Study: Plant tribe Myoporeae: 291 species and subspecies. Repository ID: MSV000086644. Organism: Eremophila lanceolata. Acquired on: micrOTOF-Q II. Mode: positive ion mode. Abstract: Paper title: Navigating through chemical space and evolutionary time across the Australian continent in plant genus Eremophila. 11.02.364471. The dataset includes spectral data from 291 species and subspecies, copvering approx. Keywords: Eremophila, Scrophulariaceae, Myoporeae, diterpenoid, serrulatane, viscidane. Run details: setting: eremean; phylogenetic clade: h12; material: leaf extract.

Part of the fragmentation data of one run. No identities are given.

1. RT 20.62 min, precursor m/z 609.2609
287.2416: 1 / 531.2378: 1 / 551.3613: 1 / 559.2609: 1 / 591.2572: 12 / 591.4365: 2 / 592.2563: 4 / 593.2750: 2 / 609.2670: 100

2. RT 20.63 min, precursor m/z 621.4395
109.1036: 6 / 131.0871: 6 / 133.0982: 10 / 161.1307: 6 / 175.1475: 6 / 195.1380: 6 / 257.1863: 6 / 271.2150: 5 / 283.1989: 8 / 287.2384: 8 / 299.2406: 6 / 301.2150: 30 / 302.2194: 8 / 303.2328: 100 / 304.2357: 17 / 315.1803: 6 / 319.2284: 12 / 603.4330: 27 / 604.4576: 13 / 605.3962: 6 / 605.5273: 6

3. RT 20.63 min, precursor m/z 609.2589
276.2750: 9 / 531.2267: 16 / 532.2327: 10 / 550.2598: 14 / 559.2330: 13 / 591.2587: 100 / 592.2623: 64 / 593.2590: 10 / 607.3140: 8

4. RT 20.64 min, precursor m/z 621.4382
93.0653: 4 / 127.0683: 5 / 131.0845: 11 / 133.1008: 16 / 145.0984: 5 / 147.1105: 6 / 153.1310: 8 / 161.1342: 9 / 209.1497: 8 / 257.2083: 5 / 273.2371: 4 / 285.2209: 7 / 299.1917: 6 / 300.2388: 6 / 301.2185: 23 / 302.2181: 7 / 303.2304: 100 / 304.2325: 28 / 305.2426: 6 / 318.2175: 4 / 319.2285: 6 / 319.2720: 8 / 429.3174: 5 / 603.4382: 18 / 603.6227: 7 / 604.4320: 9

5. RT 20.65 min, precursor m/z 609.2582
531.2424: 15 / 550.2631: 5 / 559.2444: 7 / 560.2995: 9 / 577.2261: 7 / 591.2572: 100 / 592.2641: 30 / 593.2631: 7

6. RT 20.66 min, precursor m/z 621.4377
93.0686: 4 / 107.0842: 3 / 131.0862: 4 / 133.1020: 16 / 147.1182: 6 / 161.1308: 3 / 209.1592: 5 / 285.2299: 5 / 286.2211: 5 / 289.2189: 4 / 300.1591: 3 / 301.2165: 14 / 301.2825: 4 / 302.2230: 5 / 303.2313: 100 / 304.2383: 20 / 305.2346: 6 / 317.1985: 4 / 319.2259: 6 / 603.4354: 21 / 604.4396: 6 / 621.4363: 10

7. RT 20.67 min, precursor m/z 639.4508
93.0720: 8 / 95.0832: 5 / 133.1009: 12 / 161.1257: 5 / 201.1659: 5 / 257.1919: 7 / 257.2127: 7 / 286.2253: 5 / 289.1987: 5 / 301.2119: 13 / 303.2310: 100 / 304.2328: 30 / 305.2372: 6 / 319.2284: 21 / 319.3264: 5 / 603.4273: 7 / 621.4457: 5

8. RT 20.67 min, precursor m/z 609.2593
531.2226: 16 / 549.2580: 7 / 550.3123: 7 / 559.2272: 12 / 577.2303: 8 / 591.2567: 100 / 592.2627: 38 / 593.2826: 6

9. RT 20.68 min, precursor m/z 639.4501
95.0450: 4 / 133.1038: 7 / 162.1459: 4 / 196.1417: 4 / 287.2223: 5 / 301.2253: 13 / 303.2329: 100 / 304.2288: 29 / 317.2019: 5 / 319.2245: 19 / 603.4344: 4 / 620.6639: 5

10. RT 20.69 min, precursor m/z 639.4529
131.1088: 4 / 133.1015: 7 / 285.2177: 7 / 287.2456: 8 / 301.2177: 26 / 302.2180: 10 / 303.2331: 100 / 304.2397: 19 / 317.2088: 4 / 319.2197: 21 / 320.2297: 6 / 603.4323: 9

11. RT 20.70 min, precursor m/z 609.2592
531.2379: 13 / 532.2379: 7 / 549.2216: 5 / 550.2535: 6 / 559.2250: 12 / 577.2458: 5 / 591.2592: 100 / 591.4340: 5 / 592.2725: 37 / 593.2561: 8

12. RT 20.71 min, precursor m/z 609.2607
531.2227: 2 / 531.3085: 1 / 532.2473: 1 / 550.2463: 1 / 559.2394: 1 / 560.2540: 1 / 590.5148: 1 / 591.2592: 11 / 592.2688: 4 / 593.2595: 1 / 593.3049: 1 / 607.2729: 1 / 609.2682: 100

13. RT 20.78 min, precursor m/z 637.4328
81.0657: 4 / 121.1229: 4 / 131.0814: 9 / 133.1005: 5 / 189.1308: 4 / 283.1980: 6 / 285.2266: 4 / 289.2160: 4 / 299.2036: 5 / 301.2173: 100 / 302.2186: 17 / 303.2415: 16 / 317.2107: 10 / 319.2274: 11 / 465.3315: 5 / 581.2458: 15 / 582.2427: 9 / 602.3968: 4 / 602.5801: 4 / 620.4424: 4 / 621.4843: 5

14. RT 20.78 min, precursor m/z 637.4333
131.0829: 4 / 159.1160: 4 / 271.1974: 6 / 281.1859: 4 / 301.2168: 100 / 302.2194: 13 / 303.2308: 16 / 317.2171: 5 / 319.2288: 6 / 525.1897: 3 / 581.2396: 12 / 582.2286: 5 / 619.4420: 4 / 635.4312: 4

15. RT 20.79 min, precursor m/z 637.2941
283.2076: 4 / 299.2121: 4 / 301.2180: 100 / 301.3160: 3 / 302.2242: 18 / 303.2263: 13 / 317.2045: 9 / 317.2527: 4 / 319.2232: 6 / 465.3214: 3 / 581.2468: 12 / 582.2340: 6

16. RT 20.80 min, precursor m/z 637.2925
91.0544: 4 / 271.2043: 3 / 289.2259: 3 / 299.1895: 3 / 301.2162: 100 / 302.2206: 19 / 303.2343: 12 / 317.2133: 7 / 319.2249: 8 / 393.0813: 7 / 581.2562: 24 / 582.2436: 9 / 620.4228: 3 / 621.4327: 4

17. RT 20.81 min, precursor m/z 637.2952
131.0876: 4 / 133.1022: 5 / 301.2173: 100 / 302.2202: 20 / 303.2332: 8 / 317.2094: 6 / 319.2289: 3 / 525.1769: 6 / 581.2462: 43 / 582.2469: 10 / 603.4131: 4 / 619.4219: 5

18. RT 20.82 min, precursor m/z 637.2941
299.1907: 5 / 301.2161: 100 / 302.2189: 19 / 303.2318: 9 / 317.2114: 5 / 319.2260: 4 / 319.2747: 4 / 525.1907: 7 / 581.2477: 36 / 582.2446: 18

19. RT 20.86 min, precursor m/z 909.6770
177.1626: 6 / 203.1819: 4 / 205.1572: 10 / 249.1891: 6 / 409.3425: 71 / 410.3498: 30 / 411.3776: 6 / 437.3375: 39 / 438.3394: 14 / 455.3501: 100 / 456.3530: 23 / 456.4596: 5 / 457.3554: 4 / 457.4135: 6

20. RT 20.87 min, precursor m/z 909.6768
177.1649: 8 / 189.1744: 3 / 203.1817: 4 / 204.1819: 3 / 205.1597: 12 / 249.1881: 7 / 250.1817: 3 / 391.3456: 5 / 409.3458: 74 / 410.3472: 22 / 410.4971: 5 / 411.3572: 4 / 437.3417: 39 / 438.3449: 11 / 455.3505: 100 / 456.3563: 28 / 457.3901: 6

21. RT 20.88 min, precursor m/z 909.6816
177.1640: 6 / 203.1824: 7 / 205.1627: 10 / 249.1861: 3 / 409.3458: 60 / 410.3465: 23 / 411.3567: 7 / 437.3438: 36 / 437.4580: 4 / 438.3495: 12 / 439.3584: 3 / 455.3514: 100 / 456.3597: 28 / 457.3502: 4

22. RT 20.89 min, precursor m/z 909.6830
177.1656: 8 / 203.1813: 6 / 205.1603: 11 / 206.1616: 4 / 250.1919: 3 / 409.3479: 70 / 410.3537: 21 / 411.3617: 7 / 437.3419: 35 / 438.3380: 12 / 455.3528: 100 / 456.3524: 33 / 457.3526: 6

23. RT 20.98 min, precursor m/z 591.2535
591.2610: 100

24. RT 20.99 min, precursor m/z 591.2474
92.6573: 100

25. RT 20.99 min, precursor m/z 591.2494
590.2342: 3 / 591.2606: 100 / 591.4730: 5

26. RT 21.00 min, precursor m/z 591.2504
222.9978: 100

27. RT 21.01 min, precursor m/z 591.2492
588.2275: 100

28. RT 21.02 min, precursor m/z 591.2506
575.2251: 100

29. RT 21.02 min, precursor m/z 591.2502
590.4131: 3 / 591.2557: 100 / 591.4692: 4

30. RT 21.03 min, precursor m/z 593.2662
533.2464: 5 / 589.5085: 4 / 591.2575: 48 / 593.2745: 100

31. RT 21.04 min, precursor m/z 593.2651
171.1080: 2 / 265.2632: 2 / 534.2432: 2 / 591.2592: 27 / 593.2739: 100

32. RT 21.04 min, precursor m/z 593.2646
533.2500: 2 / 591.2643: 6 / 593.2729: 100

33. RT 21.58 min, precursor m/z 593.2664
66.0351: 68 / 533.2473: 86 / 533.3088: 100 / 534.2623: 70 / 556.9309: 68

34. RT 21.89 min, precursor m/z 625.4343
133.1029: 19 / 135.0814: 36 / 161.1340: 7 / 257.1749: 7 / 285.2110: 8 / 303.2339: 100 / 304.2417: 20 / 305.2453: 6 / 606.4151: 5 / 607.5184: 6

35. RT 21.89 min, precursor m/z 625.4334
109.1019: 4 / 133.1033: 4 / 135.0821: 28 / 153.1214: 5 / 159.1108: 4 / 171.1414: 5 / 228.9516: 4 / 233.1508: 5 / 285.2286: 8 / 301.2128: 5 / 303.2319: 100 / 304.2344: 30 / 305.2343: 8 / 306.2202: 5 / 406.2491: 5 / 557.8367: 4

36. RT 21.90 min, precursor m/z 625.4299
121.1003: 4 / 133.0993: 19 / 135.0812: 23 / 136.0863: 7 / 161.1417: 6 / 195.1423: 5 / 285.2235: 10 / 286.2170: 8 / 303.2331: 100 / 304.2331: 36 / 305.2158: 9 / 305.2776: 7 / 589.4244: 4 / 608.4273: 5 / 623.4863: 4

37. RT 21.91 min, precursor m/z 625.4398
133.1017: 7 / 134.1131: 4 / 135.0812: 25 / 173.1494: 4 / 195.1567: 4 / 209.1500: 7 / 257.1855: 5 / 285.2234: 6 / 286.2204: 8 / 303.2307: 100 / 304.2373: 19 / 305.2248: 5 / 335.2459: 4 / 455.3599: 5 / 589.4535: 4 / 590.4255: 4 / 591.4542: 5 / 606.4327: 5

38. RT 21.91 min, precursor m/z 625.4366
93.0720: 3 / 115.0737: 3 / 133.1018: 15 / 134.1142: 3 / 135.0795: 34 / 136.0825: 3 / 153.1237: 3 / 171.1362: 3 / 195.1353: 3 / 268.2211: 3 / 285.2227: 7 / 303.2289: 100 / 304.2374: 25 / 305.2092: 9 / 306.2155: 3 / 455.3385: 4 / 572.5847: 3 / 606.4551: 4 / 607.5233: 3 / 608.4410: 3

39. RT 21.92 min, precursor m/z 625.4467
133.1014: 6 / 135.0809: 27 / 208.1418: 5 / 285.2211: 11 / 303.2328: 100 / 304.2314: 37 / 304.2898: 9 / 305.2379: 10 / 455.3386: 6 / 606.4546: 4

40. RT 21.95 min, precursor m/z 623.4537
93.0681: 4 / 95.0884: 3 / 133.1001: 16 / 135.0799: 14 / 147.1269: 4 / 153.1263: 4 / 209.1572: 4 / 285.2186: 6 / 301.2053: 6 / 303.2303: 100 / 304.2373: 23 / 305.2195: 3 / 315.2699: 3 / 431.2962: 3 / 587.4523: 3 / 596.3478: 3 / 605.4474: 5

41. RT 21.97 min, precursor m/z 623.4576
133.0988: 14 / 135.0789: 3 / 153.1214: 4 / 171.1384: 7 / 285.2441: 3 / 303.2298: 100 / 303.3468: 5 / 304.2397: 18 / 605.4375: 3

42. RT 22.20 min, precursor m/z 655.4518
93.0701: 3 / 109.1021: 3 / 133.1010: 7 / 209.2036: 4 / 285.2224: 5 / 299.1931: 4 / 299.2387: 3 / 303.2325: 100 / 304.2398: 20 / 305.2284: 6 / 305.2834: 5 / 317.2098: 19 / 317.2649: 3 / 319.2438: 4 / 335.2142: 5 / 594.2380: 3

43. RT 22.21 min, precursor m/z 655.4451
93.0667: 3 / 133.0972: 6 / 147.1118: 4 / 207.1373: 4 / 209.1557: 6 / 221.1530: 3 / 229.1895: 3 / 299.2036: 4 / 303.2310: 100 / 304.2358: 17 / 305.2361: 3 / 317.2087: 11 / 318.2121: 6 / 335.2363: 5 / 637.4338: 3

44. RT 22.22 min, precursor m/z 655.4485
133.1018: 10 / 153.1228: 4 / 171.1389: 5 / 195.1367: 4 / 257.1852: 6 / 303.2303: 100 / 304.2350: 28 / 317.2125: 23 / 318.2704: 4 / 335.2234: 3 / 335.3121: 4 / 653.4647: 4

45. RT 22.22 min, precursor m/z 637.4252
133.1001: 8 / 301.2081: 11 / 303.2300: 100 / 304.2332: 21 / 317.2184: 9 / 635.4140: 5

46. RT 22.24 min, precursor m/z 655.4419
133.1026: 7 / 195.1467: 4 / 209.1564: 4 / 243.1981: 4 / 285.2283: 5 / 299.2014: 4 / 301.2264: 4 / 302.2152: 7 / 303.2338: 100 / 304.2312: 27 / 317.2073: 17 / 335.2171: 6 / 337.2623: 4 / 524.6389: 4 / 637.4366: 4

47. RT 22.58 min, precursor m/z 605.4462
93.0670: 6 / 119.0870: 5 / 119.1360: 6 / 129.1101: 4 / 133.1010: 11 / 134.1042: 5 / 145.1005: 4 / 147.1163: 6 / 153.1257: 5 / 159.1278: 5 / 171.1370: 4 / 175.1341: 6 / 195.1384: 5 / 209.1546: 4 / 257.1933: 5 / 273.1849: 5 / 289.2267: 4 / 301.2164: 7 / 302.2279: 6 / 303.2296: 100 / 304.2368: 14

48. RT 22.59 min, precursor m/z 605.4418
95.0857: 9 / 119.0913: 7 / 133.0992: 25 / 147.1199: 5 / 161.0968: 4 / 161.1258: 5 / 209.1629: 7 / 215.1427: 4 / 243.1826: 4 / 257.1908: 7 / 267.2083: 5 / 271.2408: 5 / 285.2268: 7 / 286.2302: 5 / 289.2195: 5 / 301.2153: 10 / 302.2159: 5 / 303.2319: 100 / 304.2326: 24 / 305.2112: 5 / 315.2198: 5 / 587.4341: 5 / 588.4608: 4 / 605.4448: 43

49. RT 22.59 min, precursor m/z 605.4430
95.0822: 7 / 119.0877: 5 / 131.0844: 5 / 133.1008: 30 / 143.0944: 5 / 147.1191: 9 / 153.1348: 5 / 161.1341: 4 / 181.1149: 5 / 195.1360: 8 / 209.1506: 4 / 231.1718: 4 / 243.2273: 4 / 257.1831: 5 / 285.2126: 8 / 287.2376: 6 / 289.2205: 5 / 293.2117: 5 / 301.2215: 8 / 303.2326: 100 / 304.2371: 21 / 305.2310: 5 / 587.4836: 4

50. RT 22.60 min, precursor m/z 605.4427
93.0733: 4 / 95.0864: 4 / 133.0992: 16 / 147.1170: 4 / 161.1277: 4 / 171.1374: 10 / 209.1520: 5 / 229.1918: 4 / 257.1850: 4 / 285.2169: 4 / 301.2235: 10 / 303.2303: 100 / 304.2341: 19 / 605.4517: 28

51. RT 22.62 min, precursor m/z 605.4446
91.0533: 5 / 93.0691: 4 / 109.0991: 4 / 133.1015: 15 / 153.1260: 4 / 161.1325: 4 / 171.1384: 4 / 209.1508: 3 / 215.1677: 3 / 245.1880: 3 / 285.2229: 5 / 301.2184: 10 / 303.2314: 100 / 304.2377: 26 / 305.2349: 3 / 315.2275: 4 / 589.4556: 3 / 603.4334: 3 / 605.4528: 39
